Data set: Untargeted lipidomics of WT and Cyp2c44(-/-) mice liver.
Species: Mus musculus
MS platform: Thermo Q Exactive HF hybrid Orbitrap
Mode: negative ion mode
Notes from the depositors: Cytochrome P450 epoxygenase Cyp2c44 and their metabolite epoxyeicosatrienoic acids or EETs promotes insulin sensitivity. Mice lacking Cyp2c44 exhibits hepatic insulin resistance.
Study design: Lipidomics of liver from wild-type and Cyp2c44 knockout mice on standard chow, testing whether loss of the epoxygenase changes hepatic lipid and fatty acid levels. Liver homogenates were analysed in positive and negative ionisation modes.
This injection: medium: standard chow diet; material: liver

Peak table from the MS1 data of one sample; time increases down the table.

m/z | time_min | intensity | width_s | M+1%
947.6113 | 5.37 | 7.2e5 | 5 | 56
1031.6323 | 5.37 | 3.8e5 | 5 | -
524.2994 | 5.37 | 3.2e5 | 6 | -
545.2230 | 5.37 | 9.2e4 | 18 | -
435.1877 | 5.37 | 8.0e4 | 15 | -
845.4684 | 5.39 | 1.1e6 | 5 | 49
520.2656 | 5.39 | 7.7e5 | 7 | 38
1358.8496 | 5.39 | 6.8e5 | 5 | 71
449.8985 | 5.39 | 5.1e5 | 6 | -
469.2832 | 5.39 | 4.7e5 | 5 | -
255.2327 | 5.39 | 3.6e5 | 8 | -
927.5462 | 5.39 | 2.2e5 | 5 | -
552.2053 | 5.39 | 2.1e5 | 6 | -
566.2700 | 5.39 | 2.1e5 | 7 | -
685.4130 | 5.39 | 1.9e5 | 21 | -
589.2266 | 5.39 | 1.3e5 | 5 | -
686.3674 | 5.39 | 1.2e5 | 10 | -
536.2402 | 5.39 | 1.2e5 | 6 | -
892.4771 | 5.39 | 1.2e5 | 6 | -
369.1563 | 5.39 | 7.9e4 | 7 | -
739.4621 | 5.39 | 7.7e4 | 8 | -
543.3916 | 5.39 | 7.6e4 | 13 | -
572.3835 | 5.41 | 9.9e5 | 5 | -
392.2807 | 5.41 | 2.7e5 | 5 | -
1426.9128 | 5.41 | 2.2e5 | 5 | -
371.3170 | 5.41 | 1.6e5 | 5 | -
1045.6476 | 5.41 | 1.5e5 | 5 | -
706.3941 | 5.41 | 1.3e5 | 9 | -
568.3254 | 5.43 | 5.0e5 | 6 | 35
466.2935 | 5.43 | 2.6e5 | 7 | -
580.3254 | 5.43 | 1.5e5 | 5 | -
989.5857 | 5.43 | 1.4e5 | 6 | -
511.3274 | 5.43 | 8.5e4 | 9 | -
263.1136 | 5.43 | 7.7e4 | 26 | -
1087.6957 | 5.45 | 7.1e5 | 5 | -
634.3342 | 5.45 | 4.9e5 | 7 | 33
319.2284 | 5.45 | 4.9e5 | 5 | -
556.3174 | 5.45 | 4.4e5 | 6 | -
506.3258 | 5.45 | 3.9e5 | 6 | -
437.3636 | 5.45 | 3.6e5 | 11 | 35
540.2964 | 5.45 | 2.8e5 | 5 | -
269.2123 | 5.45 | 2.2e5 | 8 | -
427.3068 | 5.45 | 1.7e5 | 9 | -
648.3517 | 5.45 | 1.5e5 | 9 | -
399.3497 | 5.45 | 9.2e4 | 8 | -
528.3099 | 5.47 | 7.0e5 | 5 | 35
922.4577 | 5.47 | 4.6e5 | 19 | 53
684.4093 | 5.47 | 4.1e5 | 22 | -
682.3938 | 5.47 | 2.7e5 | 6 | -
578.3092 | 5.47 | 2.3e5 | 6 | -
948.4732 | 5.47 | 1.5e5 | 21 | -
630.3415 | 5.47 | 1.3e5 | 15 | -
720.4097 | 5.47 | 1.2e5 | 19 | -
979.5241 | 5.47 | 9.3e4 | 19 | -
470.3573 | 5.47 | 8.1e4 | 9 | -
660.3521 | 5.47 | 8.0e4 | 14 | -
650.3674 | 5.49 | 8.8e5 | 7 | 40
321.2112 | 5.49 | 5.6e5 | 5 | -
668.3787 | 5.49 | 2.5e5 | 6 | 39
698.4250 | 5.49 | 2.0e5 | 13 | 56
632.3576 | 5.49 | 1.7e5 | 7 | -
592.3259 | 5.49 | 1.7e5 | 6 | -
257.2124 | 5.49 | 9.6e4 | 23 | -
738.4209 | 5.51 | 2.7e5 | 7 | 35
696.4092 | 5.51 | 1.1e5 | 6 | 62
423.3487 | 5.52 | 5.2e5 | 6 | 26
564.3313 | 5.52 | 3.0e5 | 5 | -
676.3836 | 5.52 | 1.9e5 | 12 | 43
618.3412 | 5.52 | 1.2e5 | 16 | -
625.3941 | 5.52 | 8.4e4 | 16 | -
440.3829 | 5.52 | 8.1e4 | 22 | -
484.3310 | 5.54 | 4.0e5 | 5 | -
857.4298 | 5.54 | 2.3e5 | 7 | 41
350.2708 | 5.54 | 2.0e5 | 6 | -
620.3577 | 5.54 | 1.6e5 | 7 | -
362.1551 | 5.54 | 8.9e4 | 11 | -
550.3159 | 5.56 | 7.3e5 | 8 | 33
475.7059 | 5.56 | 4.1e5 | 6 | -
480.9036 | 5.56 | 4.0e5 | 6 | -
931.5812 | 5.56 | 2.1e5 | 6 | -
979.5781 | 5.56 | 2.0e5 | 5 | -
546.2817 | 5.58 | 9.3e5 | 7 | 26
584.3571 | 5.58 | 8.6e5 | 6 | 42
504.3101 | 5.58 | 6.5e5 | 6 | -
321.2442 | 5.58 | 5.1e5 | 6 | -
421.3332 | 5.58 | 4.1e5 | 7 | 32
594.3419 | 5.58 | 2.5e5 | 8 | 37
478.4987 | 5.58 | 2.4e5 | 5 | -
599.3205 | 5.60 | 1.1e6 | 6 | 32
524.3363 | 5.60 | 7.3e5 | 6 | 34
580.3261 | 5.60 | 6.0e5 | 7 | 28
596.3572 | 5.60 | 5.9e5 | 21 | 36
666.3626 | 5.60 | 5.6e5 | 8 | 33
372.2760 | 5.60 | 3.4e5 | 5 | -
534.2843 | 5.60 | 3.2e5 | 8 | -
769.3788 | 5.60 | 1.5e5 | 5 | -
492.3101 | 5.60 | 1.3e5 | 7 | -
614.2684 | 5.60 | 9.4e4 | 6 | -
299.2234 | 5.60 | 7.7e4 | 25 | -
253.1083 | 5.60 | 7.6e4 | 24 | -
